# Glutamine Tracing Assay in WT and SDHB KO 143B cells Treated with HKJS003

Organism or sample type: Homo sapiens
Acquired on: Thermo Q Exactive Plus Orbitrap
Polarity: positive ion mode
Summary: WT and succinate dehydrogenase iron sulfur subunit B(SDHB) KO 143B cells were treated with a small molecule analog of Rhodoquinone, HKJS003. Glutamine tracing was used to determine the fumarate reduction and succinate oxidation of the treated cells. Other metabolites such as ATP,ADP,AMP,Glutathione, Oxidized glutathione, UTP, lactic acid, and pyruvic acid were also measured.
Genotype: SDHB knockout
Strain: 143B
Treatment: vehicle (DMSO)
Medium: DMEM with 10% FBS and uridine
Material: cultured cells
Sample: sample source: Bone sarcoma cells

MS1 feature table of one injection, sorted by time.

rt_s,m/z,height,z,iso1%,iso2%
376,238.012,6.7e4,-,-,-
376,166.065,6.1e4,-,-,-
376,120.973,5.3e4,-,-,-
376,78.956,5.0e4,-,-,-
376,213.160,4.9e4,-,-,-
376,168.077,4.9e4,-,-,-
376,188.111,4.6e4,-,-,-
376,140.959,4.4e4,-,-,-
376,222.112,4.2e4,-,-,-
376,226.012,4.0e4,-,-,-
376,336.311,3.1e4,-,-,-
376,124.044,3.1e4,-,-,-
376,237.196,3.0e4,-,-,-
376,246.152,2.6e4,-,-,-
376,275.091,2.3e4,-,-,-
377,194.048,2.8e5,-,-,-
377,283.130,4.5e4,-,-,-
377,105.070,3.6e4,-,-,-
377,170.129,2.8e4,-,-,-
377,252.025,2.3e4,-,-,-
379,212.033,6.7e4,-,-,-
379,165.068,3.6e4,-,-,-
379,160.901,3.5e4,-,-,-
379,191.129,2.7e4,-,-,-
379,185.117,2.6e4,-,-,-
380,148.097,4.3e5,-,-,-
380,204.134,2.9e5,1,12,-
380,193.122,1.0e5,-,-,-
380,74.099,9.3e4,-,-,-
380,141.051,6.0e4,-,-,-
380,74.024,5.7e4,-,-,-
380,166.975,4.7e4,-,-,-
380,380.337,2.8e4,-,-,-
382,187.108,3.3e5,-,-,-
382,192.125,8.9e4,-,-,-
382,188.105,7.8e4,-,-,-
382,220.041,5.5e4,-,-,-
382,222.097,4.5e4,-,-,-
382,190.013,3.1e4,-,-,-
382,192.061,3.0e4,-,-,-
382,515.413,2.1e4,-,-,-
383,221.075,1.1e5,-,-,-
383,288.228,9.2e4,-,-,-
383,216.049,5.6e4,-,-,-
383,121.102,2.8e4,-,-,-
383,702.536,2.8e4,-,-,-
383,124.059,2.8e4,-,-,-
385,148.097,4.1e5,-,-,-
385,202.043,1.8e5,-,-,-
385,174.039,1.3e5,-,-,-
385,260.053,8.1e4,-,-,-
385,315.172,5.2e4,-,-,-
385,215.158,4.4e4,-,-,-
385,162.113,3.5e4,-,-,-
385,268.014,3.2e4,-,-,-
385,167.118,3.0e4,-,-,-
385,205.086,2.9e4,-,-,-
385,400.888,2.8e4,-,-,-
386,258.072,1.9e5,-,-,-
386,127.050,1.6e5,-,-,-
386,194.103,9.2e4,-,-,-
386,74.099,8.5e4,-,-,-
386,267.159,6.6e4,-,-,-
386,341.182,6.4e4,-,-,-
386,227.114,6.2e4,-,-,-
386,186.076,5.6e4,-,-,-
386,247.028,4.1e4,-,-,-
386,217.068,3.9e4,-,-,-
386,210.113,3.8e4,-,-,-
386,206.190,3.6e4,-,-,-
386,175.023,3.5e4,-,-,-
386,74.101,3.1e4,-,-,-
388,118.065,9.2e4,-,-,-
388,274.045,6.8e4,-,-,-
388,420.332,4.5e4,-,-,-
388,398.174,4.0e4,-,-,-
388,236.165,3.5e4,-,-,-
388,228.123,3.5e4,-,-,-
388,101.060,3.1e4,-,-,-
389,136.062,4.5e5,-,-,-
389,163.047,8.6e4,-,-,-
389,203.077,8.1e4,-,-,-
389,198.124,7.0e4,-,-,-
389,257.057,6.1e4,-,-,-
389,256.059,5.9e4,-,-,-
389,126.055,4.9e4,-,-,-
389,396.196,4.8e4,-,-,-
389,209.154,4.3e4,-,-,-
389,255.195,4.2e4,-,-,-
389,188.129,3.8e4,-,-,-
389,279.117,2.8e4,-,-,-
389,172.147,2.8e4,-,-,-
390,222.108,2.0e5,-,-,-
390,301.111,2.0e5,-,-,-
390,313.067,1.5e5,-,-,-
390,204.087,1.5e5,-,-,-
390,158.118,1.2e5,-,-,-
390,760.585,1.1e5,1,50,-
390,257.075,1.1e5,-,-,-
390,89.108,9.7e4,-,-,-
390,105.045,8.8e4,-,-,-
390,341.104,8.0e4,-,-,-
390,373.138,7.7e4,-,-,-
390,418.177,7.5e4,-,-,-
390,112.076,6.0e4,-,-,-
390,319.109,5.5e4,-,-,-
390,746.605,5.2e4,-,-,-
390,314.064,4.7e4,-,-,-
390,238.086,4.5e4,-,-,-
390,221.092,4.3e4,-,-,-
390,142.098,3.4e4,-,-,-
392,298.161,1.4e5,-,-,-
392,244.094,1.4e5,-,-,-
392,374.214,1.1e5,-,-,-
392,291.085,8.8e4,-,-,-
392,166.072,8.4e4,-,-,-
392,91.055,7.3e4,-,-,-
392,263.134,6.7e4,-,-,-
392,786.601,6.3e4,-,-,-
392,142.159,6.0e4,-,-,-
392,315.062,5.2e4,-,-,-
392,245.076,5.1e4,-,-,-
392,400.244,4.9e4,-,-,-
392,261.145,4.7e4,-,-,-
392,293.080,4.5e4,-,-,-
392,269.248,3.4e4,-,-,-
392,218.017,3.2e4,-,-,-
393,124.087,2.7e5,-,-,-
393,129.103,2.6e5,-,-,-
393,204.123,1.7e5,-,-,-
393,140.068,1.6e5,-,-,-
393,194.085,1.6e5,-,-,-
393,320.143,1.6e5,-,-,-
393,222.117,1.1e5,-,-,-
393,196.064,9.2e4,-,-,-
393,214.099,7.7e4,-,-,-
393,167.154,6.9e4,-,-,-
393,212.085,5.5e4,-,-,-
393,151.035,5.3e4,-,-,-
393,356.218,5.3e4,-,-,-
393,195.138,5.2e4,-,-,-
393,185.129,5.1e4,-,-,-
393,188.054,4.9e4,-,-,-
393,178.024,4.8e4,-,-,-
393,308.091,4.4e4,-,-,-
393,222.135,4.0e4,-,-,-
393,160.133,4.0e4,-,-,-
393,365.207,3.8e4,-,-,-
393,258.054,3.7e4,-,-,-
393,150.055,3.0e4,-,-,-
393,72.075,2.9e4,-,-,-
393,216.123,2.8e4,-,-,-
395,260.197,1.5e5,-,-,-
395,257.124,1.4e5,-,-,-
395,217.118,1.3e5,-,-,-
395,129.066,5.1e4,-,-,-
395,300.202,4.6e4,-,-,-
395,223.132,3.9e4,-,-,-
395,143.118,3.8e4,-,-,-
395,209.069,3.7e4,-,-,-
395,198.975,3.6e4,-,-,-
396,152.057,2.0e5,-,-,-
396,284.099,1.9e5,-,-,-
396,270.145,8.1e4,-,-,-
396,155.082,3.0e4,-,-,-
398,119.074,3.0e5,-,-,-
398,284.197,7.7e4,-,-,-
398,208.133,5.2e4,-,-,-
398,124.043,4.7e4,-,-,-
398,113.091,4.0e4,-,-,-
399,322.055,2.3e5,-,-,-
399,560.471,6.0e4,-,-,-
401,174.149,5.8e4,-,-,-
402,147.044,4.3e5,-,-,-
402,154.990,7.3e4,-,-,-
402,174.113,6.4e4,-,-,-
402,169.134,5.7e4,-,-,-
402,313.176,4.5e4,-,-,-
402,126.128,4.0e4,-,-,-
403,83.061,4.5e5,-,-,-
403,156.102,3.4e5,-,-,-
403,236.073,1.3e5,-,-,-
403,363.090,8.6e4,-,-,-
403,167.107,3.9e4,-,-,-
405,122.090,2.8e5,-,-,-
405,163.111,2.7e5,-,-,-
405,116.065,2.4e5,-,-,-
405,165.052,2.2e5,-,-,-
405,116.078,2.1e5,-,-,-
405,166.049,1.5e5,-,-,-
405,105.045,6.9e4,-,-,-
405,95.086,6.7e4,-,-,-
405,215.139,4.0e4,-,-,-
406,160.035,3.1e5,-,-,-
406,124.089,1.9e5,-,-,-
406,142.123,1.1e5,-,-,-
406,199.015,1.1e5,-,-,-
406,147.169,9.8e4,-,-,-
406,172.097,8.8e4,-,-,-
406,161.104,5.2e4,-,-,-
